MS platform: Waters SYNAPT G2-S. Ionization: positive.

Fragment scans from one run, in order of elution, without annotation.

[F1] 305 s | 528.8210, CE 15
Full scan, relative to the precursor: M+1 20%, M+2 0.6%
524.2617 → 579, 508.7460 → 1000, 503.2487 → 522, 496.0187 → 616, 491.7413 → 728, 486.7944 → 625, 486.2332 → 495, 479.7536 → 551, 449.8822 → 504, 443.1335 → 532, 373.4407 → 495, 368.8345 → 476, 312.1490 → 644, 183.1347 → 485, 180.0745 → 513, 177.1013 → 551, 139.0864 → 672, 110.0692 → 727

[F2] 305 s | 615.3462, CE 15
615.3397 → 730, 610.7759 → 585, 604.4586 → 550, 596.2852 → 576, 593.9037 → 712, 584.2394 → 585, 574.7800 → 955, 555.7608 → 1000, 498.6652 → 576, 489.1755 → 568, 449.2331 → 685, 443.1953 → 559, 440.7521 → 676, 436.8672 → 802, 388.6901 → 658, 257.1962 → 701, 139.9993 → 595, 129.1017 → 568

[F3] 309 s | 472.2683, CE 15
435.7214 → 682, 407.2415 → 547, 374.1843 → 514, 355.1217 → 480, 349.1096 → 492, 340.1292 → 570, 309.1968 → 538, 299.1296 → 547, 249.0743 → 760, 225.0925 → 514, 223.1125 → 490, 201.0406 → 503, 155.0791 → 1000, 153.1042 → 570, 136.0611 → 704, 129.1032 → 896, 122.0621 → 525, 110.0717 → 503

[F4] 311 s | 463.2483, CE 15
430.9768 → 320, 391.7331 → 311, 329.1797 → 293, 314.1842 → 289, 294.1280 → 338, 279.1371 → 418, 277.1372 → 244, 252.0721 → 1000, 197.1315 → 427, 188.0582 → 542, 162.0767 → 933, 155.0816 → 454, 136.0623 → 520, 130.0492 → 316, 129.1051 → 433, 119.0501 → 449, 116.0724 → 347, 110.0706 → 554

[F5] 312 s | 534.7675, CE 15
530.2839 → 740, 521.2521 → 1000, 482.0787 → 600, 416.7088 → 870, 406.4510 → 690, 390.1675 → 580, 340.1928 → 700, 329.7972 → 630, 310.1302 → 790, 283.1418 → 740, 283.1324 → 590, 256.0359 → 555, 199.1086 → 630, 180.1111 → 600, 167.0851 → 830, 164.0686 → 560, 129.1057 → 712, 129.1012 → 927

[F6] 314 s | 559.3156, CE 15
547.3087 → 527, 527.5645 → 659, 518.6122 → 473, 511.5934 → 644, 511.1929 → 597, 487.5517 → 558, 450.1034 → 465, 447.2072 → 527, 445.2507 → 450, 418.1320 → 458, 413.2587 → 504, 310.1755 → 543, 227.1026 → 512, 195.0741 → 504, 136.0777 → 844, 129.1037 → 1000, 115.0892 → 465, 110.0730 → 558

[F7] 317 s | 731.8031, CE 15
731.8049 → 1000, 724.7859 → 65, 724.3095 → 61, 724.2809 → 62, 723.7964 → 232, 723.7817 → 119, 723.3090 → 85, 723.2855 → 354, 716.0004 → 110, 709.0195 → 127, 707.3124 → 62, 687.6710 → 105, 685.5978 → 63, 675.8867 → 89, 659.8090 → 83, 587.7825 → 71, 393.1720 → 58, 379.1603 → 58

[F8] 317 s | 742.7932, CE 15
742.7925 → 1000, 739.8123 → 115, 734.7833 → 252, 734.2812 → 81, 733.7880 → 57, 726.2599 → 69, 725.7698 → 59, 725.2715 → 75, 725.2597 → 58, 690.2676 → 56, 685.7884 → 76, 685.2819 → 59, 683.5619 → 63, 678.2656 → 69, 677.2506 → 93, 509.7562 → 70, 417.9640 → 57, 254.0950 → 55

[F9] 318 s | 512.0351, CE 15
509.0319 → 732, 508.2961 → 577, 504.7356 → 866, 478.5549 → 629, 469.7651 → 639, 451.7512 → 897, 420.2408 → 1000, 408.2387 → 680, 396.2563 → 773, 329.1307 → 680, 309.1401 → 752, 287.1740 → 577, 283.1808 → 643, 196.0990 → 608, 196.0784 → 701, 186.1264 → 649, 181.1109 → 784, 129.1027 → 936

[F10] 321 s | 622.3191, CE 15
622.3280 → 375, 618.0705 → 537, 617.8130 → 475, 617.5760 → 393, 614.0720 → 331, 584.7570 → 336, 582.5709 → 346, 581.8179 → 502, 564.0435 → 343, 545.6132 → 303, 521.7526 → 272, 509.9302 → 280, 499.1736 → 280, 472.2330 → 502, 463.2330 → 374, 287.1036 → 490, 240.1389 → 304, 129.1020 → 1000

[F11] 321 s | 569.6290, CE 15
569.6360 → 417, 569.6246 → 305, 534.2571 → 275, 527.7775 → 338, 510.2470 → 297, 501.1819 → 283, 501.1427 → 330, 465.7551 → 317, 462.5463 → 372, 297.7359 → 372, 295.0968 → 797, 204.0558 → 321, 176.0570 → 385, 175.1198 → 346, 129.1023 → 1000, 129.0662 → 314, 120.0797 → 418, 110.0706 → 309

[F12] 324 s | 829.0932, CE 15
829.1005 → 397, 829.0861 → 1000, 823.0792 → 120, 815.6555 → 100, 811.0204 → 98, 809.3007 → 129, 785.2827 → 116, 765.4049 → 100, 633.3140 → 94, 576.7827 → 99, 524.1868 → 121, 493.3577 → 96, 483.0645 → 303, 464.1320 → 170, 463.6900 → 95, 442.1778 → 92, 195.1140 → 97, 129.1013 → 203
